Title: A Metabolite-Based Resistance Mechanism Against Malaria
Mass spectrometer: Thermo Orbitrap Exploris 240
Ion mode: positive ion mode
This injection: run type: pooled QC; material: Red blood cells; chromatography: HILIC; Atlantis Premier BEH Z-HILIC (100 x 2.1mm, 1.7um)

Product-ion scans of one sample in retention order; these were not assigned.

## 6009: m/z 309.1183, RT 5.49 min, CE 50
INTENSE (30-100%): m/z 59.0491, 122.0715, 166.0839, 188.0523, 286.1597
MODERATE (5-30%): m/z 85.0201, 279.9257

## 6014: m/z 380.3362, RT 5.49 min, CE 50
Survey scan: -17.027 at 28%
INTENSE (30-100%): m/z 113.9839, 115.6001, 137.6639, 155.3990, 185.4427

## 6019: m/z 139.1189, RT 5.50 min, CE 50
INTENSE (30-100%): m/z 92.1101
MODERATE (5-30%): m/z 47.0531, 74.0866
FAINT (0-5%): m/z 44.0485, 139.1212

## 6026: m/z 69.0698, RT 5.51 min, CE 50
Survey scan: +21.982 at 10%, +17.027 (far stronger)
INTENSE (30-100%): m/z 41.0386, 69.0700

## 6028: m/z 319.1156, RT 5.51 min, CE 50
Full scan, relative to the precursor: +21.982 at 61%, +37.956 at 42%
INTENSE (30-100%): m/z 68.0786, 74.0195, 92.0461, 94.0032, 134.8646

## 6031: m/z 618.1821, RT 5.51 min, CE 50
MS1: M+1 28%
INTENSE (30-100%): m/z 501.1400, 560.1596
MODERATE (5-30%): m/z 76.4652, 97.5645, 333.5699, 389.7433

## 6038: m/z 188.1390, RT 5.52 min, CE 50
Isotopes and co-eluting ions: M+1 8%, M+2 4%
INTENSE (30-100%): m/z 57.1079, 66.4452, 107.1969, 157.1336, 173.6767

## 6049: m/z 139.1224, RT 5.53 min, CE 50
INTENSE (30-100%): m/z 92.1102
MODERATE (5-30%): m/z 47.0532, 74.0866
FAINT (0-5%): m/z 44.0486, 139.1203

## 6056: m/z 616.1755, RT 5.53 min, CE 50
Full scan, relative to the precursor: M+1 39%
INTENSE (30-100%): m/z 497.1421, 498.1500, 557.1628, 616.1758
MODERATE (5-30%): m/z 468.1017, 482.1200, 483.1263
FAINT (0-5%): m/z 470.1164, 481.1087, 496.1338

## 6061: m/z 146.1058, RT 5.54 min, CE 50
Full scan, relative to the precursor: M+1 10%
INTENSE (30-100%): m/z 146.1068
MODERATE (5-30%): m/z 58.0651
FAINT (0-5%): m/z 84.0807, 85.0839, 102.0415

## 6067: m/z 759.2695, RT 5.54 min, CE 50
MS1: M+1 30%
INTENSE (30-100%): m/z 498.1513, 557.1611, 616.1757
MODERATE (5-30%): m/z 483.1299, 497.1431
FAINT (0-5%): m/z 125.8620

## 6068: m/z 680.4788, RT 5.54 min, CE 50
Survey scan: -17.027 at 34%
INTENSE (30-100%): m/z 94.3275, 143.3167, 293.2683, 579.9665, 582.5391

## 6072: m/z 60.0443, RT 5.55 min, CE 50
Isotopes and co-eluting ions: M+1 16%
INTENSE (30-100%): m/z 43.0178, 60.0444
FAINT (0-5%): m/z 42.0337

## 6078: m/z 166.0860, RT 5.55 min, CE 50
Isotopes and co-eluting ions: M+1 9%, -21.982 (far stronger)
INTENSE (30-100%): m/z 120.0807, 166.0839
MODERATE (5-30%): m/z 41.8810, 49.0151, 61.1440, 114.3970

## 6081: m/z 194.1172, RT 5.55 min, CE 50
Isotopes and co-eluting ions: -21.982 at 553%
INTENSE (30-100%): m/z 135.0439, 194.1181
MODERATE (5-30%): m/z 58.0650, 79.9575

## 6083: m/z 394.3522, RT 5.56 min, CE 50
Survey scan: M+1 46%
INTENSE (30-100%): m/z 84.8821, 89.0594, 101.0929, 346.3553

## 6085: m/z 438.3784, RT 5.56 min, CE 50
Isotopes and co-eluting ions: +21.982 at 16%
INTENSE (30-100%): m/z 89.0594, 126.0948, 181.8064, 328.2844, 347.7469, 358.0284

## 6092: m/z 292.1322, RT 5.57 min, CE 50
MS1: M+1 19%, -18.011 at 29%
INTENSE (30-100%): m/z 58.2159, 60.0810, 65.4830, 77.6982, 131.5255, 204.0174, 233.2315

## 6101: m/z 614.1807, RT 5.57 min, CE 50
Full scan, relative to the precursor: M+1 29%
INTENSE (30-100%): m/z 495.1480, 496.1531, 555.1667, 614.1820
MODERATE (5-30%): m/z 141.9569, 377.3068

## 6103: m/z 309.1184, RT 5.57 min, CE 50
INTENSE (30-100%): m/z 59.0492, 122.0713, 166.0839
MODERATE (5-30%): m/z 276.3294

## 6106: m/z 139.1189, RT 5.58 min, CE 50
INTENSE (30-100%): m/z 92.1101
MODERATE (5-30%): m/z 47.0532, 74.0866
FAINT (0-5%): m/z 44.0486, 139.1202

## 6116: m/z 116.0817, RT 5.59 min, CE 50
INTENSE (30-100%): m/z 70.0651, 98.0709, 116.0820

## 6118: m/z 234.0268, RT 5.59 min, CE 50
INTENSE (30-100%): m/z 54.7161, 58.5941, 59.7481, 60.2002, 65.0655, 104.2331, 228.1331

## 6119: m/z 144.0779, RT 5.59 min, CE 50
INTENSE (30-100%): m/z 58.0650, 84.0806
MODERATE (5-30%): m/z 102.0548

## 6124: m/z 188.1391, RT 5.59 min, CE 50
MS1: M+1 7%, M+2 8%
INTENSE (30-100%): m/z 44.4599, 46.6945, 46.8439, 51.3076, 65.0383, 70.8427, 166.2221

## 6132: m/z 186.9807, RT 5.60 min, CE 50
INTENSE (30-100%): m/z 50.1065, 50.2949, 51.1300, 55.2727, 55.7904, 82.9935, 119.4969, 119.9752

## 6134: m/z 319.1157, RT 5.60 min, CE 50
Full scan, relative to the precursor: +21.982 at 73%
INTENSE (30-100%): m/z 78.8369, 82.4984, 88.6397, 98.5445, 134.5346, 223.9828

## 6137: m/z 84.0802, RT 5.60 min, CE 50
INTENSE (30-100%): m/z 42.0338, 57.9471, 84.0810

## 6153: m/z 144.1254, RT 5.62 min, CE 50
INTENSE (30-100%): m/z 58.0651, 84.0807
MODERATE (5-30%): m/z 102.0548, 144.1255

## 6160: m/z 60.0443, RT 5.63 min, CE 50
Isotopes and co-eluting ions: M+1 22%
INTENSE (30-100%): m/z 43.0178, 60.0443
FAINT (0-5%): m/z 42.0337
